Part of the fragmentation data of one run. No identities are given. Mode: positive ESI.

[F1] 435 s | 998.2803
(281.0474, 6%); (341.0125, 4%); (341.0286, 3%); (355.0716, 20%); (371.0947, 15%); (371.1148, 5%); (429.0892, 13%); (445.1077, 8%); (445.1284, 8%); (503.1129, 2%); (503.1301, 3%); (519.1406, 8%); (579.5268, 8%); (720.5431, 8%); (728.5505, 3%); (963.2261, 6%); (963.2684, 4%); (998.2882, 100%)

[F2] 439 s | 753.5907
(203.1796, 4%); (204.1828, 4%); (294.3137, 7%); (295.3172, 4%); (307.2979, 5%); (308.3020, 4%); (361.2723, 96%); (362.2773, 100%); (390.3068, 4%); (392.2915, 65%); (393.2964, 58%); (466.3354, 4%); (484.2831, 11%); (485.2816, 11%); (611.5533, 6%); (612.5138, 6%); (612.5419, 52%); (735.5442, 6%)

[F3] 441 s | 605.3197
(109.1024, 4%); (137.1295, 6%); (149.1301, 4%); (153.1322, 8%); (215.1467, 7%); (223.0611, 4%); (271.2081, 9%); (279.1148, 32%); (326.3728, 88%); (327.3797, 100%); (335.1808, 17%); (343.0897, 4%); (399.1556, 13%); (549.2623, 4%)

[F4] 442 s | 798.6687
(262.2522, 12%); (588.5698, 5%); (600.5688, 29%); (618.5783, 35%); (636.5930, 3%); (655.5648, 7%); (656.5679, 12%); (657.5706, 100%); (780.6324, 97%)

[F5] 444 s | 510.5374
(59.0633, 15%); (184.0730, 13%); (450.3376, 12%); (452.4797, 82%); (475.4715, 3%); (475.4884, 9%); (478.4872, 12%); (493.4491, 12%); (493.4943, 36%); (510.5389, 100%)

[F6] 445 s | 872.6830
(687.6276, 100%); (814.6321, 21%)

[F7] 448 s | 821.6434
(184.0728, 3%); (636.5977, 1%); (638.5836, 8%); (680.5683, 10%); (762.5810, 13%); (763.6043, 26%); (821.6432, 100%)

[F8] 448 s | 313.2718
(65.0392, 4%); (91.0542, 82%); (149.0232, 100%); (205.0814, 16%); (205.0960, 6%)

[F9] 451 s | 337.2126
(59.0629, 100%); (279.0941, 6%); (337.2122, 59%)

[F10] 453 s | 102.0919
(60.0473, 100%); (60.0841, 19%); (102.0930, 88%)

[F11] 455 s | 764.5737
(102.1285, 29%); (184.0726, 3%); (495.2636, 9%); (551.3259, 13%); (579.5301, 2%); (607.3876, 22%); (663.4522, 57%); (764.5699, 100%)

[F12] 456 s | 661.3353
(203.1794, 7%); (269.2279, 12%); (270.2286, 7%); (287.2357, 14%); (288.2393, 14%); (288.2545, 4%); (313.2682, 8%); (339.2886, 100%); (340.2936, 95%); (361.2763, 23%); (362.2773, 22%); (387.2900, 4%); (388.2944, 7%); (495.2705, 4%); (552.4744, 5%); (626.5199, 36%); (643.5424, 11%); (644.5342, 77%)

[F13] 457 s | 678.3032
(133.0827, 4%); (291.2339, 26%); (495.2724, 14%); (551.3370, 55%); (580.5215, 45%); (607.3839, 100%); (661.4214, 24%); (663.4232, 48%); (663.4738, 88%)

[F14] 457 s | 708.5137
(439.2049, 3%); (495.2634, 14%); (551.3254, 20%); (607.3874, 26%); (663.4526, 58%); (708.5116, 100%)

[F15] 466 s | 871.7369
(184.0725, 15%); (813.6808, 100%); (871.7354, 15%)

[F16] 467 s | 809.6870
(264.2687, 10%); (265.2717, 7%); (617.6012, 5%); (626.5845, 56%); (628.6017, 5%); (629.6022, 40%); (631.6241, 5%); (647.6149, 11%); (750.5773, 100%); (807.0668, 3%)

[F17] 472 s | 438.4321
(150.0324, 1%); (262.0401, 2%); (282.3147, 6%); (338.3782, 34%); (368.3901, 4%); (378.1478, 2%); (396.4226, 18%); (438.4380, 100%)

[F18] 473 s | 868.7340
(59.0632, 2%); (264.2680, 3%); (612.6031, 3%); (630.6177, 12%); (648.6304, 2%); (792.6685, 29%); (810.6759, 8%); (868.7319, 100%)

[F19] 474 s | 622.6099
(264.2685, 25%); (266.2805, 2%); (282.2836, 5%); (284.2947, 3%); (586.5928, 5%); (604.6006, 62%); (605.6400, 3%); (622.6177, 100%)

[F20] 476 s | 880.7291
(184.0759, 46%); (262.0580, 35%); (630.6091, 5%); (689.6412, 46%); (792.6403, 37%); (810.6735, 62%); (820.5270, 6%); (820.5547, 28%); (820.5848, 25%); (821.5253, 22%); (821.5510, 100%); (880.7256, 82%)

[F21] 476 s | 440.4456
(170.0790, 2%); (282.3065, 7%); (284.3311, 17%); (352.3595, 20%); (422.4413, 21%); (422.4692, 72%); (423.2295, 4%); (423.4298, 9%); (423.4647, 7%); (440.4487, 100%)

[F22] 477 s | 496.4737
(160.1029, 1%); (212.2388, 1%); (280.3037, 2%); (282.3254, 1%); (285.2989, 1%); (338.3383, 1%); (338.3559, 1%); (366.3338, 1%); (366.3498, 1%); (384.3432, 19%); (414.2614, 3%); (450.4971, 3%); (461.4420, 1%); (479.4933, 2%); (494.8976, 1%); (496.4704, 100%)

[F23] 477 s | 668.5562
(266.2865, 15%); (385.2690, 100%); (633.5435, 6%); (650.6316, 77%); (651.3828, 3%); (651.5286, 14%); (651.5406, 21%)

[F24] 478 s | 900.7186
(184.0735, 9%); (715.6578, 23%); (715.7015, 3%); (840.6197, 3%); (842.6640, 100%)

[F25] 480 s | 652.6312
(59.0631, 6%); (252.2672, 5%); (264.2693, 21%); (355.2884, 3%); (379.2852, 3%); (381.2990, 15%); (407.3108, 3%); (547.4628, 5%); (575.5120, 4%); (604.6062, 8%); (616.6060, 22%); (634.6119, 100%); (652.6275, 92%)

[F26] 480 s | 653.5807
(59.0633, 18%); (264.2708, 17%); (265.2688, 14%); (293.2305, 5%); (311.2339, 9%); (355.2884, 4%); (381.3058, 9%); (382.3040, 15%); (548.4768, 12%); (576.4931, 3%); (605.5906, 4%); (605.6060, 3%); (605.6227, 5%); (617.6007, 19%); (635.6141, 100%)

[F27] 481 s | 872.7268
(634.6153, 2%); (652.6613, 2%); (687.6293, 52%); (796.6754, 3%); (814.6996, 4%); (872.7352, 100%)

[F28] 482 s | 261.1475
(98.9795, 100%); (139.0708, 7%); (142.0377, 22%); (159.0279, 23%); (244.1574, 48%)

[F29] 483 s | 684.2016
(147.0642, 1%); (207.0327, 2%); (221.0834, 4%); (267.0012, 2%); (281.0500, 3%); (295.1039, 1%); (324.9837, 1%); (341.0175, 16%); (355.0698, 8%); (400.9840, 2%); (429.0888, 24%); (489.0586, 1%); (651.1628, 1%); (684.2012, 100%)

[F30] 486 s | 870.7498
(59.0634, 1%); (184.0724, 4%); (185.0756, 2%); (632.6161, 1%); (632.6460, 3%); (650.6411, 5%); (650.6636, 2%); (685.6139, 10%); (793.6848, 2%); (794.6583, 1%); (807.6909, 2%); (812.6681, 3%); (812.7031, 3%); (812.7495, 1%); (825.6972, 1%); (850.6895, 1%); (867.9476, 1%); (870.7410, 100%)

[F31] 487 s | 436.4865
(71.0876, 2%); (121.0227, 1%); (149.0217, 10%); (167.0306, 3%); (256.2956, 2%); (279.1582, 2%); (353.1828, 1%); (377.1153, 2%); (377.1358, 2%); (391.2823, 12%); (419.2580, 2%); (419.3303, 4%); (436.4861, 100%)

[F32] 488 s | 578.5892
(59.0642, 2%); (266.2849, 16%); (284.2807, 1%); (284.2943, 1%); (284.3057, 2%); (298.3438, 1%); (299.3466, 1%); (312.3240, 4%); (520.5320, 9%); (550.6083, 2%); (560.5575, 5%); (560.5801, 12%); (560.6149, 1%); (561.5537, 1%); (578.5856, 100%)

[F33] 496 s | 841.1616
(184.0728, 15%); (424.4856, 3%); (448.3381, 3%); (508.3611, 1%); (525.3476, 1%); (632.6426, 2%); (655.6329, 2%); (656.6356, 1%); (657.6151, 3%); (657.6364, 3%); (660.6486, 2%); (780.6266, 2%); (781.6138, 12%); (782.5848, 2%); (822.7097, 3%); (837.6927, 2%); (838.5018, 2%); (841.1678, 100%)

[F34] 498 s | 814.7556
(264.2682, 11%); (265.2714, 10%); (266.2753, 3%); (615.6229, 4%); (616.6293, 11%); (632.6309, 5%); (633.6354, 12%); (634.6400, 35%); (652.6463, 5%); (796.6917, 100%)

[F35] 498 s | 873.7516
(184.0726, 6%); (354.4101, 2%); (633.6335, 1%); (634.6357, 2%); (635.6376, 2%); (687.6224, 2%); (688.6318, 15%); (796.6989, 3%); (797.6938, 12%); (815.6967, 36%); (838.6944, 1%); (873.7523, 100%)

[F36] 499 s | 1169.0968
(184.0734, 2%); (354.4077, 29%); (355.4111, 31%); (356.4152, 15%); (357.4152, 5%); (794.6735, 1%); (795.6860, 3%); (796.6910, 4%); (797.6703, 1%); (814.7081, 3%); (814.7405, 1%); (815.6987, 28%); (1169.1052, 100%)

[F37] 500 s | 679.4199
(343.0633, 6%); (399.1329, 3%); (455.1835, 15%); (511.2372, 100%); (567.2932, 51%); (623.3643, 61%); (662.4927, 6%)

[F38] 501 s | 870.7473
(59.0630, 10%); (184.0728, 68%); (264.2680, 11%); (614.6172, 11%); (632.6331, 44%); (650.6418, 7%); (794.6844, 100%); (812.6964, 30%); (867.9474, 7%)

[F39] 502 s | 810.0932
(184.0729, 64%); (264.2605, 41%); (264.2755, 8%); (301.1464, 69%); (302.1405, 61%); (419.3575, 100%); (618.6172, 50%); (630.5883, 69%); (648.6013, 25%); (794.6682, 56%); (808.0613, 28%)

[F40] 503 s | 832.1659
(284.2935, 3%); (633.6345, 3%); (650.6426, 14%); (651.6481, 69%); (652.6500, 9%); (668.6541, 19%); (669.6564, 100%); (670.6624, 16%); (832.1757, 10%)

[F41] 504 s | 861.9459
(354.4094, 100%); (508.5489, 4%); (676.6373, 8%); (826.7018, 7%); (861.9457, 35%)

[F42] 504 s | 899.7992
(88.1122, 5%); (264.2789, 6%); (508.5493, 32%); (509.5489, 40%); (598.5294, 5%); (621.5485, 4%); (632.6042, 4%); (632.6223, 7%); (714.6453, 9%); (714.6847, 4%); (780.6441, 3%); (794.6570, 11%); (794.6870, 27%); (812.6960, 25%); (839.6972, 30%); (841.6892, 4%); (841.7300, 5%); (899.7931, 100%)

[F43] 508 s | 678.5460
(291.2196, 6%); (354.4084, 7%); (355.3178, 13%); (355.4255, 14%); (363.3080, 5%); (535.3255, 9%); (563.5298, 10%); (642.6359, 10%); (643.5501, 12%); (643.6561, 5%); (660.6291, 10%); (660.6677, 62%); (661.4424, 29%); (661.4725, 5%); (661.5690, 12%); (661.5963, 7%); (661.6343, 10%); (678.5550, 100%)

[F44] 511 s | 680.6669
(383.3135, 7%); (407.3161, 10%); (439.2006, 5%); (495.2653, 18%); (551.3272, 21%); (575.5048, 10%); (607.3891, 30%); (663.4528, 100%); (680.6623, 4%)

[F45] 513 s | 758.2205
(147.0663, 2%); (207.0301, 1%); (221.0846, 3%); (267.0002, 1%); (281.0508, 16%); (295.1057, 1%); (326.9664, 1%); (341.0203, 7%); (355.0716, 5%); (415.0400, 4%); (429.0899, 8%); (475.0081, 1%); (503.1082, 11%); (758.2227, 100%)

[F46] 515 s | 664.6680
(264.2663, 19%); (383.1444, 5%); (384.1460, 6%); (439.2036, 9%); (440.2033, 14%); (495.2610, 35%); (496.2698, 73%); (496.3039, 5%); (551.3260, 15%); (552.3305, 74%); (606.6151, 22%); (607.3893, 11%); (608.3907, 100%); (629.5077, 5%); (629.5412, 8%); (646.6434, 74%); (647.6575, 7%); (664.6642, 84%)

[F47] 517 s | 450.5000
(59.0633, 14%); (60.0811, 1%); (149.0196, 1%); (282.3074, 1%); (354.4044, 2%); (391.2871, 1%); (448.9070, 1%); (450.5039, 100%)

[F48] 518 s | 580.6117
(59.0627, 14%); (301.1411, 85%); (302.1444, 82%); (522.5647, 100%); (524.5475, 5%); (545.5537, 6%); (548.5747, 38%); (562.6269, 12%); (563.5700, 20%)

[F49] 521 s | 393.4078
(57.0729, 2%); (69.0718, 1%); (72.0936, 1%); (81.0702, 1%); (85.1017, 1%); (95.0864, 1%); (114.1335, 1%); (149.0230, 24%); (150.0263, 20%); (151.0282, 10%); (167.0314, 3%); (168.0361, 2%); (279.1544, 1%); (280.1596, 1%); (281.1622, 3%); (375.3919, 4%); (376.2643, 2%); (393.4068, 100%)

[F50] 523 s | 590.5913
(59.0646, 21%); (59.0677, 4%); (131.0725, 6%); (133.0861, 23%); (147.0796, 9%); (209.1100, 4%); (291.2277, 39%); (291.2442, 43%); (312.3489, 13%); (312.3639, 13%); (359.1983, 14%); (427.2995, 78%); (447.2624, 21%); (522.5831, 17%); (532.5688, 32%); (558.5483, 6%); (573.3976, 100%); (573.4247, 15%)

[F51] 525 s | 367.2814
(88.1135, 100%); (89.1163, 41%); (322.3096, 3%)

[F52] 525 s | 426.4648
(59.0631, 2%); (62.0566, 1%); (62.0654, 8%); (88.1114, 7%); (88.1253, 4%); (101.0616, 1%); (336.8670, 8%); (426.4660, 100%)

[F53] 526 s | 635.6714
(88.1152, 5%); (89.0612, 4%); (100.1138, 8%); (292.2289, 5%); (354.4129, 6%); (354.4257, 9%); (355.4108, 50%); (356.4007, 6%); (356.4262, 21%); (357.4049, 25%); (534.5609, 16%); (536.5818, 100%); (546.8190, 7%); (548.5732, 43%); (617.6363, 7%); (618.4182, 21%); (618.4486, 15%); (635.6633, 100%)

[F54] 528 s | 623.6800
(88.1130, 13%); (536.5751, 100%); (623.6793, 30%)

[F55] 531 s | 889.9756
(354.4085, 100%); (690.6463, 23%); (704.6598, 8%); (831.6558, 13%); (889.9763, 45%)

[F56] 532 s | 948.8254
(184.0716, 15%); (413.2664, 100%); (558.5414, 14%); (558.5621, 28%); (580.2806, 3%); (830.6801, 6%); (847.6728, 5%); (847.7094, 11%); (866.6992, 8%); (875.6936, 4%); (948.8256, 84%)

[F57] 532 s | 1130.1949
(281.0429, 11%); (341.0213, 24%); (355.0774, 47%); (371.1044, 43%); (429.0688, 5%); (429.0893, 41%); (445.1263, 28%); (519.1254, 13%); (536.5658, 8%); (536.5880, 17%); (594.6348, 100%); (894.6651, 16%); (1130.1890, 9%)

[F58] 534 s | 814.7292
(184.0727, 21%); (536.5746, 100%); (629.5333, 5%); (629.5692, 5%); (634.6278, 5%); (634.6551, 6%); (652.6532, 11%); (745.5148, 4%); (796.6915, 10%)

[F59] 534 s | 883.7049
(184.0717, 10%); (711.6300, 7%); (835.6085, 9%); (872.7022, 100%); (873.6920, 6%); (873.7395, 5%)

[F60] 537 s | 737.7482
(88.1131, 15%); (179.0032, 4%); (431.2763, 3%); (432.2841, 8%); (453.5266, 2%); (579.5265, 4%); (604.5400, 2%); (632.6340, 9%); (632.6592, 3%); (636.6773, 2%); (650.6031, 2%); (650.6390, 22%); (684.5646, 4%); (702.5728, 22%); (720.5100, 17%); (720.5654, 4%); (720.6094, 3%); (737.7411, 100%)

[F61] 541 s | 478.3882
(88.1131, 100%); (478.3843, 95%)

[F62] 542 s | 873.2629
(184.0729, 100%); (185.0753, 7%); (688.6274, 3%); (870.9199, 3%); (873.2649, 5%)

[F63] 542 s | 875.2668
(184.0727, 55%); (185.0770, 13%); (186.0770, 6%); (689.6453, 42%); (690.6494, 100%); (875.2595, 24%)

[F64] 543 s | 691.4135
(301.1403, 28%); (413.2635, 100%); (413.4557, 5%); (691.4167, 32%)

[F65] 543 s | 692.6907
(59.0646, 3%); (301.1401, 33%); (302.1428, 22%); (413.2646, 66%); (414.2688, 100%); (414.4594, 3%); (577.5173, 55%); (634.6360, 4%); (634.6564, 5%); (674.6737, 4%); (675.4702, 4%); (692.6958, 53%)

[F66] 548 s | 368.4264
(88.1133, 21%); (89.1158, 14%); (90.1159, 2%); (199.9719, 2%); (322.3171, 1%); (323.3072, 2%); (333.1947, 1%); (351.2224, 1%); (351.2555, 1%); (368.4245, 100%)

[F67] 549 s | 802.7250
(184.0735, 12%); (412.4497, 100%); (413.2608, 7%); (622.6287, 4%); (640.6270, 9%); (661.6058, 23%); (661.6432, 5%); (687.6313, 16%); (749.4806, 4%); (784.7004, 4%)

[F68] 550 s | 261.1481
(98.9757, 100%); (99.9838, 11%); (141.0009, 34%); (143.0286, 21%); (158.9976, 43%); (159.9077, 14%); (160.0299, 22%); (160.0416, 14%); (201.0553, 24%); (261.1448, 45%)

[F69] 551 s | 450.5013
(59.0630, 18%); (60.0675, 3%); (60.0827, 2%); (88.1127, 1%); (149.0185, 1%); (282.3174, 5%); (284.3290, 2%); (340.3917, 2%); (448.8828, 1%); (448.9112, 1%); (450.5014, 100%)

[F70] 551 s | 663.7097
(327.0693, 3%); (383.1401, 9%); (439.2044, 26%); (495.2643, 87%); (551.3239, 83%); (576.6061, 8%); (607.3888, 100%)

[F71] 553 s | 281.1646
(122.0321, 3%); (149.0226, 61%); (150.0255, 93%); (151.0279, 100%); (205.0833, 6%); (206.0880, 8%); (207.0903, 18%); (281.1624, 26%)

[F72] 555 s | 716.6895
(59.0634, 16%); (564.5919, 1%); (601.5305, 1%); (609.2610, 1%); (699.6016, 4%); (716.6911, 100%)

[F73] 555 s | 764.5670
(102.1273, 29%); (184.0751, 6%); (343.2479, 5%); (343.2625, 10%); (422.3260, 5%); (492.4171, 7%); (493.4048, 5%); (493.4243, 14%); (575.5013, 5%); (579.5363, 34%); (607.4159, 9%); (663.4387, 9%); (681.5930, 11%); (681.6258, 17%); (682.6264, 100%); (702.5906, 24%); (702.6241, 9%); (704.6386, 7%)

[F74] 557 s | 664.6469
(383.1370, 1%); (439.1978, 1%); (440.2056, 3%); (495.2666, 4%); (496.2679, 10%); (551.3150, 1%); (551.3401, 2%); (552.3290, 14%); (564.5967, 1%); (565.6112, 1%); (607.3753, 1%); (607.4028, 1%); (608.3926, 16%); (629.5424, 1%); (646.6562, 2%); (647.6701, 1%); (662.5421, 1%); (664.6464, 100%)

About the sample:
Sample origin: Mus musculus
Study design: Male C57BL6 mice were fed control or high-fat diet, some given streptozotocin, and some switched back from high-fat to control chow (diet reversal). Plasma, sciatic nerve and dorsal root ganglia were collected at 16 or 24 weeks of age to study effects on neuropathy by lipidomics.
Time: 16 weeks of age
Material: dorsal root ganglia
Strain: C57BL/6
Treatment: control diet
Data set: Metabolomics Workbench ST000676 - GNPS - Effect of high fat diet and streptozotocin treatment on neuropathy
